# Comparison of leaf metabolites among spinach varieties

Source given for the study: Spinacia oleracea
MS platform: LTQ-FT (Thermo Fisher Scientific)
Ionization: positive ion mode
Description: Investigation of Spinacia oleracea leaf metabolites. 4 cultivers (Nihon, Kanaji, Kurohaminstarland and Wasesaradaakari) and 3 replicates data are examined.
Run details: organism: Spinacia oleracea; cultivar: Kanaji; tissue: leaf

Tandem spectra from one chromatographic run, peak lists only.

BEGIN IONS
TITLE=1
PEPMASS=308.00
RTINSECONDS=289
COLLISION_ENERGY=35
175.02 84
180.16 35
202.00 278
208.25 76
209.15 77
216.06 24
238.00 35
244.07 888
245.07 135
265.96 472
280.00 999
END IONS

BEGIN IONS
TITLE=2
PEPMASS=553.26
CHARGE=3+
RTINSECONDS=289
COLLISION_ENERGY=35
425.61 113
426.38 143
451.31 124
457.03 176
460.65 128
481.31 168
489.80 110
529.22 131
530.30 108
532.27 192
533.28 150
538.50 237
541.72 196
542.47 193
575.39 270
583.34 124
621.97 210
632.02 450
632.93 159
676.27 132
681.50 139
682.35 121
690.46 999
691.40 171
701.32 211
702.10 108
733.09 204
747.12 125
END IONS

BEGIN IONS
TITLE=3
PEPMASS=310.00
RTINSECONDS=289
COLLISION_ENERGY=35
175.08 35
177.11 52
202.08 105
204.04 170
208.15 52
209.14 57
210.17 32
211.18 22
218.17 21
240.04 39
244.10 277
245.36 76
246.10 559
247.17 107
267.97 476
282.00 999
END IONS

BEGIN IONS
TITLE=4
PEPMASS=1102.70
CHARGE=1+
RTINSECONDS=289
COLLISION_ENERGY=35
339.39 37
357.14 72
391.19 37
485.26 184
486.23 234
487.17 84
505.33 39
514.23 44
607.35 114
608.33 117
632.37 40
633.21 53
647.25 170
648.31 346
665.18 714
666.27 999
733.10 39
745.40 32
746.20 44
746.90 46
892.60 107
893.50 46
971.29 70
989.22 55
989.86 48
1044.39 182
1074.67 77
1084.56 572
END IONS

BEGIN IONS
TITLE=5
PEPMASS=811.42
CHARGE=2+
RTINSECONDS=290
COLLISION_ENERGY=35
308.16 30
439.27 29
665.73 40
666.44 180
671.77 43
680.19 512
680.90 159
722.65 148
723.40 90
727.71 51
728.38 59
736.34 136
736.95 999
737.97 38
788.28 130
789.18 75
793.62 125
794.66 23
994.44 41
995.49 31
1065.56 24
1066.48 67
1164.50 103
1165.48 199
1166.53 73
1221.76 29
1222.47 54
1223.36 24
END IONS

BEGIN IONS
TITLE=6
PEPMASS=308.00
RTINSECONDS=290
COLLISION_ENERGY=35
175.12 86
180.19 32
202.12 278
208.10 86
209.15 82
216.06 27
223.00 28
237.89 33
244.08 903
245.08 135
265.97 501
280.07 999
END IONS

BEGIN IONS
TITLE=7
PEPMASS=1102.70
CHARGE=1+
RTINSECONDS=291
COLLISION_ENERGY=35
339.23 89
485.33 214
486.28 301
487.24 76
504.02 54
514.57 73
536.25 48
598.61 48
607.16 142
608.29 106
632.17 39
633.18 65
647.34 199
648.36 348
665.20 740
666.23 999
746.25 35
833.53 62
834.47 45
874.52 40
891.67 47
892.37 129
893.47 78
971.22 106
1043.87 56
1044.54 204
1074.53 45
1084.59 669
END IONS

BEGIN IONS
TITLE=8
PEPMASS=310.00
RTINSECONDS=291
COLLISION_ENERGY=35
175.08 43
177.13 48
180.08 24
202.00 86
204.11 161
208.07 48
209.18 62
210.12 28
211.22 29
240.07 28
244.07 290
245.22 97
246.03 542
247.13 90
267.92 486
281.95 999
END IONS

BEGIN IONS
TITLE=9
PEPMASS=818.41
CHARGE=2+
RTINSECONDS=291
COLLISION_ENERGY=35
308.24 40
440.00 41
472.24 80
571.31 54
665.80 101
666.50 52
679.77 296
680.42 182
688.12 49
722.54 175
727.66 42
736.46 586
744.46 78
764.31 39
777.84 407
778.51 112
786.53 999
800.90 90
801.64 89
808.42 52
994.34 108
1065.46 222
1066.54 44
1164.52 359
1165.63 152
1221.52 145
1222.55 72
1358.60 74
END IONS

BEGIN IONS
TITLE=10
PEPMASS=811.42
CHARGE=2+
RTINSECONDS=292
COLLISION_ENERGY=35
308.23 30
666.21 156
666.85 31
671.45 22
680.24 509
681.02 147
722.93 179
727.96 46
736.72 999
737.33 305
737.96 32
788.44 172
793.17 45
794.06 77
802.17 35
995.41 43
1065.47 41
1066.46 63
1067.48 27
1164.53 100
1165.54 186
1166.48 49
1221.57 50
1222.53 83
1223.61 23
END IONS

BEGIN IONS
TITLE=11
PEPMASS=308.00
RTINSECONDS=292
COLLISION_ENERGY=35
175.07 87
180.16 39
202.10 319
208.09 80
209.17 100
216.11 26
238.07 45
244.06 921
245.05 119
265.99 485
280.05 999
END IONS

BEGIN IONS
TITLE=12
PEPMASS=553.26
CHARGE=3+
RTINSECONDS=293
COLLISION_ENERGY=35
425.78 85
451.35 131
457.03 217
460.78 95
466.35 113
489.82 104
526.84 78
527.68 76
533.57 110
538.23 112
541.92 448
575.55 256
583.58 86
621.91 277
622.96 112
630.32 79
631.75 327
632.53 165
668.02 70
676.57 242
681.71 180
690.50 999
691.35 117
701.57 220
702.40 74
724.64 71
733.13 150
747.02 171
END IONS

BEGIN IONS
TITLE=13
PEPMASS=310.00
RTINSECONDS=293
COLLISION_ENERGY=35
175.06 30
177.12 50
180.16 24
202.04 69
204.00 190
208.21 43
209.21 55
210.08 22
211.15 32
225.00 20
240.12 30
244.08 285
245.21 60
246.09 524
247.11 79
267.95 484
281.97 999
END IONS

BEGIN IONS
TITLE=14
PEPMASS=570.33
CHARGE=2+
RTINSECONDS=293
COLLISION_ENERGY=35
408.39 26
440.48 23
482.81 35
483.42 20
491.79 37
492.39 25
506.00 71
539.56 82
541.49 999
548.46 21
561.57 136
END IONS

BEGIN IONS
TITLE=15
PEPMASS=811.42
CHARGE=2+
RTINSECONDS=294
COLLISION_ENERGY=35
308.19 22
456.25 21
666.06 127
666.89 34
671.32 25
680.13 546
680.97 115
722.30 55
723.04 102
727.70 37
736.64 999
737.37 170
788.12 166
788.90 61
793.09 37
793.72 52
801.61 21
994.41 28
995.39 33
1065.44 52
1066.45 59
1164.50 110
1165.51 145
1166.62 50
1221.55 63
1222.52 57
END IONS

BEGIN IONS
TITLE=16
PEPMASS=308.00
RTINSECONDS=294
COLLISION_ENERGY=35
175.04 96
180.10 22
202.03 321
208.14 62
209.18 80
216.17 28
237.97 35
244.06 941
245.14 111
265.98 506
280.01 999
END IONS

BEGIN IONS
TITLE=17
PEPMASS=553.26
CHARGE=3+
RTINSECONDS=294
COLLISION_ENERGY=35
425.86 198
451.25 120
457.06 293
468.10 113
481.49 158
490.02 168
526.33 93
528.35 154
529.56 162
533.53 176
538.20 123
541.86 311
575.45 423
583.40 93
621.77 211
623.23 100
631.80 400
632.52 246
676.30 243
676.99 213
680.21 93
681.72 126
690.46 999
691.39 146
701.44 351
724.64 95
733.13 247
747.03 177
END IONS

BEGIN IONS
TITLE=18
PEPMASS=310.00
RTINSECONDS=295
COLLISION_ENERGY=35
175.10 30
177.12 60
180.19 22
202.12 94
204.06 183
208.15 48
209.10 69
210.12 32
211.11 29
240.01 41
244.10 311
246.01 757
247.13 106
267.92 594
282.01 999
END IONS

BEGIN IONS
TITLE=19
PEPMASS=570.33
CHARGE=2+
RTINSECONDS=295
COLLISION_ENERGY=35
408.21 22
482.99 55
492.05 52
505.71 54
506.36 24
539.47 90
541.47 999
548.26 25
561.29 77
561.90 42
END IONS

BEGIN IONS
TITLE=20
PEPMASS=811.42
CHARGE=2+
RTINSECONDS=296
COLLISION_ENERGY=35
308.29 22
456.20 24
666.10 147
666.91 48
671.78 21
679.83 108
680.45 568
722.65 119
723.58 48
728.04 59
736.75 999
737.47 301
788.48 169
793.68 85
794.39 24
994.42 22
995.34 30
1065.37 41
1066.44 82
1164.44 83
1165.45 193
1166.50 55
1221.61 29
1222.53 96
1223.53 34
END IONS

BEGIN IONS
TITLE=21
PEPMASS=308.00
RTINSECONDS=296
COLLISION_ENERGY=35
175.05 87
180.12 31
202.04 240
208.08 67
209.20 106
216.08 26
238.07 32
244.03 839
245.13 106
265.91 467
279.99 999
END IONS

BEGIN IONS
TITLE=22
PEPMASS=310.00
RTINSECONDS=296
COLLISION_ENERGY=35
175.13 28
177.12 46
180.13 25
202.03 106
204.06 187
208.09 51
209.17 54
210.14 20
211.16 36
225.11 22
240.02 34
244.07 296
245.25 55
246.09 524
247.18 89
268.01 486
282.02 999
END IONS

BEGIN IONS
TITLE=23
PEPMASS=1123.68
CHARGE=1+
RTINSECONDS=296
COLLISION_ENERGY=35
864.46 23
995.70 67
1038.74 25
1066.56 999
1067.54 28
1096.67 43
1106.62 245
END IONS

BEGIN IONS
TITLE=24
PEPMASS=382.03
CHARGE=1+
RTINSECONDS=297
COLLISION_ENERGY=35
313.89 999
END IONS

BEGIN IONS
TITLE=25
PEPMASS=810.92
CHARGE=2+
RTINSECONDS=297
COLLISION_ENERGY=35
665.79 74
666.50 142
680.03 628
680.83 96
722.60 140
723.51 25
727.57 107
736.55 999
737.33 155
779.95 23
788.04 250
788.87 32
793.08 81
794.01 32
994.44 49
995.45 29
1065.40 88
1066.50 55
1164.46 191
1165.55 146
1221.56 92
1222.55 66
END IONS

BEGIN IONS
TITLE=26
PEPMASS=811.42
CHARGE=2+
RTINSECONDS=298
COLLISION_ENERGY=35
308.34 26
611.65 24
665.85 44
666.47 107
680.45 564
681.44 39
722.29 34
723.05 137
727.93 92
728.77 27
736.70 999
737.38 338
738.05 35
781.09 28
788.49 215
793.88 66
802.09 48
994.53 25
995.50 27
1065.54 29
1066.55 74
1067.44 23
1164.50 81
1165.50 178
1166.54 52
1221.46 28
1222.52 88
1223.64 29
END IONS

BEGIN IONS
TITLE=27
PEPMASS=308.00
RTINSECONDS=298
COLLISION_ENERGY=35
174.89 76
180.08 34
201.98 314
208.08 82
209.15 107
216.04 27
222.99 23
237.91 37
244.01 860
245.03 97
265.92 540
280.09 999
END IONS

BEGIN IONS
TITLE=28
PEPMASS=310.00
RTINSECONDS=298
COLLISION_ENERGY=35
175.02 34
177.13 49
202.04 105
203.25 25
204.06 176
208.11 45
209.15 57
210.10 33
211.19 30
225.05 26
239.85 30
244.08 292
245.14 86
246.10 599
247.09 76
267.99 538
281.02 43
282.01 999
END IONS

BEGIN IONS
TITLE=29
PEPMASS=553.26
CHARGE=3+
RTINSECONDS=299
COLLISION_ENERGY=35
425.71 94
426.42 107
451.20 142
457.10 140
460.65 121
473.68 111
481.10 139
489.87 90
527.67 94
529.56 177
533.59 168
538.16 124
538.96 103
541.88 350
575.43 352
583.35 93
621.69 123
622.44 134
632.00 503
676.45 383
681.67 137
690.50 999
691.38 87
701.61 212
732.80 113
733.56 151
746.98 167
821.08 103
END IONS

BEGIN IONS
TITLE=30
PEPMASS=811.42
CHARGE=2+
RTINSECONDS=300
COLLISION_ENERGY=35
308.26 23
439.27 23
666.12 111
666.97 48
672.04 21
680.35 552
681.40 30
722.74 67
723.42 39
728.12 54
736.93 999
737.88 50
788.54 158
789.56 32
793.66 58
794.32 38
994.29 27
995.67 25
1065.36 40
1066.48 60
1164.67 49
1165.54 110
1166.45 44
1221.64 25
1222.51 56
1223.39 28
END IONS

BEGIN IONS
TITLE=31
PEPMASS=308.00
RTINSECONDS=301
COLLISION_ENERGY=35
175.06 79
180.06 44
202.09 268
208.13 63
209.06 95
216.05 26
223.07 26
238.04 27
244.10 841
245.10 133
265.98 498
280.05 999
END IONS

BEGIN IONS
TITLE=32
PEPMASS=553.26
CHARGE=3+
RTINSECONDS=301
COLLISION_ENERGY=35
421.07 125
425.71 95
451.01 107
456.84 154
460.58 107
466.49 125
468.27 138
472.36 90
481.29 138
518.32 94
529.76 157
532.00 96
533.42 163
538.45 228
541.88 215
575.39 374
622.01 168
632.10 658
676.40 340
677.46 114
680.48 88
681.86 142
690.48 999
701.42 90
702.25 104
732.90 351
746.73 155
747.38 107
END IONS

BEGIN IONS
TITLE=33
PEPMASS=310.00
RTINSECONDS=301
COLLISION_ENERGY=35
175.13 35
177.09 53
180.14 26
202.08 95
203.37 30
204.07 169
208.16 48
209.13 53
210.12 29
211.16 22
225.08 22
240.11 21
244.10 281
245.18 93
246.07 553
247.05 85
267.96 471
281.95 999
END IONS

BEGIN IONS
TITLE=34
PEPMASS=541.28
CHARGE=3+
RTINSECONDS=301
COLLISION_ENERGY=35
491.32 118
497.94 49
509.72 77
525.63 41
680.04 53
736.54 999
END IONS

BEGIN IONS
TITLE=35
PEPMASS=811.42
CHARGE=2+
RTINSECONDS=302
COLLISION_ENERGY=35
308.27 32
665.97 44
666.64 102
680.32 526
681.40 29
722.79 152
723.58 34
728.16 44
736.88 999
737.92 44
788.43 209
793.59 75
794.36 25
801.90 24
1065.41 32
1066.45 75
1164.57 84
1165.49 136
1166.50 59
1221.51 37
1222.55 72
END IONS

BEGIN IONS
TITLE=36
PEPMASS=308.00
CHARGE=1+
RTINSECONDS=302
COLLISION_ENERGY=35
175.08 90
180.18 26
202.10 284
208.07 65
209.17 90
216.03 21
223.04 21
238.07 22
244.07 939
245.07 135
266.00 458
280.07 999
END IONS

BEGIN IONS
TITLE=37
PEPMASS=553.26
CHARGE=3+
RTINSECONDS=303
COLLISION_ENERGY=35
425.73 261
451.63 335
456.90 165
460.62 222
488.93 217
503.75 131
518.57 289
521.31 189
530.39 149
533.63 232
541.84 999
575.46 438
576.35 259
607.87 238
621.99 220
622.93 178
631.99 491
632.77 186
668.22 181
676.48 394
682.43 166
690.29 990
690.97 372
701.45 362
732.90 342
746.69 194
747.64 147
821.21 232
END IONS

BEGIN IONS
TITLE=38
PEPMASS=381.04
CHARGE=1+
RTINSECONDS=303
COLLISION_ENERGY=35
311.99 315
312.97 999
END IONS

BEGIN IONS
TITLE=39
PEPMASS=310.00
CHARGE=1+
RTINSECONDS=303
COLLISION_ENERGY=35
175.13 24
177.13 57
180.21 21
202.09 91
204.04 182
208.09 56
209.17 53
210.04 36
211.20 35
218.04 21
239.99 29
244.17 341
245.96 705
247.07 97
267.94 514
282.04 999
END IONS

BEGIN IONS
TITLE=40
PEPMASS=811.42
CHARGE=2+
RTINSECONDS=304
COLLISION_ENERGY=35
308.28 31
665.79 57
666.54 93
680.12 497
680.96 86
722.70 106
723.47 29
727.75 51
736.63 999
737.48 122
788.11 164
788.91 37
793.27 56
793.88 34
801.78 36
994.40 41
995.42 25
1065.49 73
1066.46 44
1164.51 145
1165.53 108
1166.63 32
1221.58 64
1222.61 48
END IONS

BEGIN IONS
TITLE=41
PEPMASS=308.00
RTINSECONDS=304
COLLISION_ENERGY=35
175.12 86
180.11 30
202.08 263
208.19 73
209.15 105
238.05 39
244.02 811
245.03 117
265.98 471
280.00 999
END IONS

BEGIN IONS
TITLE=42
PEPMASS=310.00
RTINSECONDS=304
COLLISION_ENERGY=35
175.16 27
177.08 41
202.10 89
204.13 178
208.12 54
209.19 45
210.18 20
211.24 35
225.18 24
239.96 25
244.17 243
245.12 43
246.05 516
247.01 73
267.93 505
282.04 999
END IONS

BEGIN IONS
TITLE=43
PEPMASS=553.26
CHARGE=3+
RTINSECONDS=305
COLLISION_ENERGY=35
457.13 199
466.20 115
494.78 87
495.64 117
496.61 84
498.90 93
508.68 86
526.18 169
532.78 105
533.71 127
538.37 107
539.54 151
541.65 241
575.56 156
601.90 137
621.74 243
622.80 90
631.73 284
632.44 190
633.10 129
668.44 124
672.09 103
676.60 342
681.81 106
682.45 141
690.58 999
701.39 259
702.21 95
END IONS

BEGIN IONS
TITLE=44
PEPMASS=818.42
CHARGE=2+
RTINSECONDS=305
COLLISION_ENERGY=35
455.22 45
472.17 68
571.24 82
642.30 43
665.99 226
680.03 480
681.32 49
687.79 108
722.53 127
727.58 56
736.50 753
744.40 175
777.78 450
778.55 138
786.55 999
800.74 71
801.53 104
808.23 43
994.30 61
995.42 61
1065.42 181
1066.37 62
1136.61 43
1164.54 339
1165.58 170
1221.45 115
1222.64 76
1358.53 68
END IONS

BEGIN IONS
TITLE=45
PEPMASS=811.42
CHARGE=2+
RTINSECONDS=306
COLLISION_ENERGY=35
308.26 24
666.11 123
666.94 56
671.80 23
680.33 668
681.40 29
722.86 181
728.00 43
736.75 999
737.45 282
788.30 170
788.90 64
793.52 102
802.00 26
994.34 29
995.43 35
1065.55 39
1066.50 70
1067.42 20
1164.52 82
1165.54 149
1166.49 51
1221.56 48
1222.53 76
END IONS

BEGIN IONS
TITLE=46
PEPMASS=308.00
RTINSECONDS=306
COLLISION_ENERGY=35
174.98 76
180.15 36
202.04 288
208.15 77
209.21 109
216.16 23
223.11 23
238.05 30
244.06 893
245.05 131
265.90 489
280.04 999
END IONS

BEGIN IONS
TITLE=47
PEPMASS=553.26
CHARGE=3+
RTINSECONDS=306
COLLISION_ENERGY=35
425.81 221
451.36 140
457.07 167
460.74 114
473.88 87
481.26 127
489.45 103
527.82 88
529.59 120
533.46 107
538.39 204
541.87 357
566.53 83
575.50 338
621.86 207
622.77 135
632.02 422
632.95 96
676.30 210
677.10 109
681.64 134
682.30 87
690.51 999
691.43 138
701.50 192
732.83 207
733.50 113
747.10 143
END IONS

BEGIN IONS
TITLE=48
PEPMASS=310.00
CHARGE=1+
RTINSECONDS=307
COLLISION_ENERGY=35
175.11 34
177.14 63
180.21 24
202.08 98
204.04 191
208.09 54
209.11 66
210.07 27
211.18 30
225.08 24
239.99 31
244.11 280
245.08 62
246.07 603
247.13 88
267.32 27
267.95 501
281.09 35
282.01 999
END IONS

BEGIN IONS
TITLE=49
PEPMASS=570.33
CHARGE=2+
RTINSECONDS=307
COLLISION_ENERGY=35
408.51 27
449.02 24
482.99 59
492.09 55
505.93 67
539.51 77
541.47 999
548.32 27
561.32 76
561.93 59
END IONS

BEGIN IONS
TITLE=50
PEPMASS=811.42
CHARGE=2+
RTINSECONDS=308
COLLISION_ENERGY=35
308.22 25
439.30 26
666.20 149
667.04 42
679.83 160
680.48 561
681.44 31
722.79 195
723.63 28
727.76 41
728.62 39
736.41 404
737.06 999
787.74 41
788.52 225
793.51 90
794.43 27
802.12 25
994.35 31
995.37 38
1065.45 54
1066.49 51
1164.50 96
1165.54 165
1166.54 70
1221.51 34
1222.49 85
1223.49 29
END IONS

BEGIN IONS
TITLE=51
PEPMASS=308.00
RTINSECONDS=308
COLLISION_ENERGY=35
174.97 81
180.15 37
202.02 281
208.13 76
209.13 96
223.07 24
237.99 36
244.03 828
245.01 105
265.92 465
280.01 999
END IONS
